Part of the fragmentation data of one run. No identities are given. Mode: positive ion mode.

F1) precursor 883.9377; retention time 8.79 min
883.937 100
237.107 10
137.056 7
133.082 6
251.120 5
207.107 5
427.185 5
80.950 5

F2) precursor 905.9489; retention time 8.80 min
905.947 100
197.076 8
251.129 5
163.074 5
397.183 5
342.776 4
903.373 4

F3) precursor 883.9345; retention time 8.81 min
883.934 100
207.105 4
123.041 4
197.077 3
481.245 3
469.211 3
880.576 3

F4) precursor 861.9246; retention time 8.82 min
861.921 100
123.041 6
133.088 4
119.054 3
323.136 3
373.195 3
209.071 3

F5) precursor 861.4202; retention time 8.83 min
861.420 100
133.085 4
89.060 4
197.084 4
237.108 3
207.105 3
280.130 3
511.268 2
181.084 2
119.054 2
325.151 2
345.149 2
631.310 2
182.085 2
159.098 2
271.111 2
457.201 2
144.081 2

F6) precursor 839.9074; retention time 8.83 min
839.910 100
207.106 4
133.085 4
221.115 4
295.149 4
163.078 3
401.175 3
373.102 3
89.061 3
147.048 3
145.067 2
123.042 2

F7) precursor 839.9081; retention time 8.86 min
839.903 100
133.086 9
195.103 3
425.208 3
295.153 3
251.127 3
337.161 2
279.161 2
255.122 2
419.216 2
189.089 2
89.058 2
237.108 2
441.208 2
523.274 2
197.074 2

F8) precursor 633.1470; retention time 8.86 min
633.148 100
123.042 11
251.124 6
184.889 4
197.081 4
631.470 4
239.084 3
327.146 3
165.055 3
211.096 3
265.106 3
343.173 3
137.056 3
311.147 3
225.063 3
293.135 3
383.164 3
195.097 2

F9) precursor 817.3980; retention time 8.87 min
817.394 100
369.184 5
123.041 4
209.076 3
181.088 3
419.215 2
267.158 2
124.080 2
367.179 2
815.396 2
815.563 2
235.132 2

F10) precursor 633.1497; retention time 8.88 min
633.148 100
123.040 4
197.078 4
223.066 4
357.067 3
631.319 3
356.065 3
253.140 3
137.057 3
255.123 3
271.117 2
181.085 2
631.480 2
299.064 2
335.182 2
225.038 2
355.072 2
193.081 2

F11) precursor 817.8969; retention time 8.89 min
817.896 100
237.107 4
267.119 3
268.123 3
815.403 3
251.126 3
209.081 2
295.149 2
197.078 2
137.058 2
333.200 2
361.200 2
815.578 2
271.119 2
479.245 2
369.157 2
381.182 2
441.203 2

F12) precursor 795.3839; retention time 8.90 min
795.381 100
123.042 4
237.111 3
223.091 3
329.156 3
193.083 2
207.102 2
197.077 2
793.397 2
437.214 2
441.211 2
209.073 2
109.101 2
221.115 2
253.138 2
179.061 2
184.069 2
307.109 2

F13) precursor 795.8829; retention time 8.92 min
795.881 100
123.042 7
133.086 6
197.078 5
89.061 4
223.093 4
253.138 4
439.219 3
267.122 3
251.080 3
87.043 3
193.082 3
388.195 3
191.027 3
793.416 3

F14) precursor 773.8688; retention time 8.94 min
773.868 100
209.079 7
441.204 6
123.043 5
309.134 5
197.077 5
271.115 5
415.194 4
425.214 4
771.379 4
295.154 4
341.161 4
223.099 4
323.149 3
325.168 3
343.183 3
328.180 3
195.096 3

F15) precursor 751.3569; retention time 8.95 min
751.357 100
207.102 5
335.183 4
193.082 4
237.110 4
267.117 3
123.045 3
209.075 3
395.211 3
119.055 3
263.122 3
89.059 3
255.117 3
295.148 3
329.152 3
311.153 2
279.154 2
461.182 2

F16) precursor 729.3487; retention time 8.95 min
729.342 100
237.107 7
123.042 5
181.083 4
295.145 4
415.194 4
165.090 4
451.201 4
293.133 4
255.120 4
727.518 3
329.155 3
195.100 3
179.103 3
223.092 3
283.111 3
335.178 3
153.090 3

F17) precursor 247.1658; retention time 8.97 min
124.086 100
148.086 22
107.060 13
165.112 8
125.090 8
149.087 5
108.058 4
83.059 4

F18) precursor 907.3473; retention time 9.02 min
907.349 100
515.194 1
441.172 1

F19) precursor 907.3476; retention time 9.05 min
907.349 100
455.214 3
309.128 2
123.042 2
409.226 2
519.280 2

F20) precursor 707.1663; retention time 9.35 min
707.168 100
195.098 6
179.067 6
211.095 5
123.040 5
193.083 5
137.055 5
357.068 5
705.476 4
283.119 3
197.077 3
705.323 3
80.949 3
351.174 3
437.213 3
237.110 3
385.185 3
705.435 3

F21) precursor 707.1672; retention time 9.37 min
707.167 100
357.074 4
355.068 4
137.057 3
705.371 2
285.009 2
325.166 2
163.075 2
181.083 2
369.181 2
705.453 2
383.194 2
705.514 2
372.100 2
351.185 2
123.039 2
223.064 2
381.184 2

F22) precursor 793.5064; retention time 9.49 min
793.505 100
789.861 6
790.360 3
123.042 3
197.079 3
681.391 3
251.126 3
269.134 2
367.172 2
267.122 2
397.181 2
482.299 2
439.223 2
791.400 2
311.143 2
253.102 2
209.081 2
235.129 1

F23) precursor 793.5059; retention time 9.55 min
793.507 100
197.078 5
181.084 4
481.279 4
535.324 4
791.484 4
223.091 3
123.042 3
237.107 3
681.378 3
255.116 2
221.116 2
137.058 2
265.102 2
682.383 2
193.086 2
313.237 2
385.188 2

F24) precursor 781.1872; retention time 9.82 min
781.187 100
123.042 6
197.078 4
357.068 4
295.151 3
237.113 3
356.069 3
301.055 3
351.178 2
177.086 2
293.139 2
779.389 2
355.068 2
195.099 2
299.054 2
439.228 2
235.125 2
361.026 2

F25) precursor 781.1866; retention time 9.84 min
781.187 100
355.073 5
357.074 5
356.068 5
223.062 4
123.041 4
359.027 4
285.011 3
385.173 3
299.064 3
137.057 3
311.146 3
221.117 3
237.109 3
179.068 3
301.054 3
425.219 3
165.054 3

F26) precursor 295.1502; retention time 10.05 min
237.108 100
179.068 80
123.041 29
235.093 25
195.098 19
180.070 14
235.131 11
293.130 8
223.096 8
238.110 8
239.113 6
181.077 6
137.058 5
186.216 5
249.113 5
90.975 5
196.098 5
151.109 4

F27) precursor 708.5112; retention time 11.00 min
551.327 100
607.391 82
663.452 79
495.266 74
552.329 50
608.395 37
496.271 33
664.451 33
237.109 30
295.153 20
181.084 18
123.042 16
209.080 15
351.180 14
705.392 14
255.114 14
439.202 13
553.341 12

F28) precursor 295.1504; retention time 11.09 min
179.067 100
237.109 98
235.093 30
123.041 20
195.099 19
293.135 14
90.978 13
295.152 12
221.113 12
235.126 10
180.070 9
238.111 7
207.098 7
293.167 6
137.056 6
165.054 4
163.073 4
186.217 3

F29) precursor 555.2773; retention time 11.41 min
123.041 100
181.083 93
237.111 78
195.100 73
311.144 60
295.151 54
552.629 51
553.298 44
137.058 43
323.141 42
251.124 42
179.102 40
165.053 35
226.951 34
255.119 34
179.066 33
293.139 31
555.281 30

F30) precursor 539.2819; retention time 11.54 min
282.279 100
181.083 62
237.110 62
123.042 51
295.152 48
195.099 44
283.280 39
537.253 36
235.130 32
539.287 31
537.304 30
137.055 30
251.124 29
193.081 28
223.093 27
221.115 27
277.142 27
353.190 25

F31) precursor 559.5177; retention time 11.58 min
559.517 100
181.084 15
123.041 12
237.112 11
197.076 9
137.057 9
195.100 8
179.067 7
209.077 7
295.151 7
158.963 6
223.094 6
226.950 5
311.148 5
255.120 5
251.125 5
235.129 5
557.289 4

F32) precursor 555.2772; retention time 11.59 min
237.109 100
181.083 74
123.042 73
195.098 67
295.153 66
209.079 55
197.078 48
311.145 45
137.056 41
179.067 41
255.121 41
553.294 33
555.283 33
552.632 33
235.127 32
253.142 32
193.084 31
253.105 30

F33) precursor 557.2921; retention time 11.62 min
123.042 100
237.110 73
181.084 58
195.098 57
158.965 48
179.067 43
209.079 43
555.282 33
295.154 31
137.057 30
90.976 29
197.079 28
255.119 27
226.949 27
251.125 24
223.095 22
193.082 21
353.193 21

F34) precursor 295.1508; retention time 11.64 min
179.068 100
237.108 99
235.093 27
123.041 24
195.098 24
90.977 23
295.148 21
238.114 11
293.137 8
180.071 8
158.962 7
186.222 6
158.194 6
207.100 5
181.084 5
223.091 5
137.056 4
235.131 4

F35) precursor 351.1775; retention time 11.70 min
293.135 100
235.093 52
351.176 51
237.108 19
294.138 18
179.068 14
233.117 14
123.042 14
349.193 11
223.094 11
209.079 11
349.164 11
235.131 10
291.156 9
236.097 9
193.081 9
295.153 9
163.072 8

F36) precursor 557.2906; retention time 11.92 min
237.110 100
123.042 87
195.097 61
295.150 55
181.083 48
137.058 45
193.083 44
158.964 38
251.123 38
311.143 37
226.950 32
555.279 32
179.067 32
557.291 31
555.309 30
293.137 27
209.079 26
235.131 26

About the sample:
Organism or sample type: Diceros bicornis
MS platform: maXis
Preparation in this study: Serum extracted with methanol; C18 reversed-phase UHPLC on Bruker maXis Q-TOF, positive mode LC-MS/MS.
This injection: treatment: digested; material: serum; extract: methanol
Data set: SD Zoo - Rhino serum - 2020
Tags: Rhino, serum metabolome
Repository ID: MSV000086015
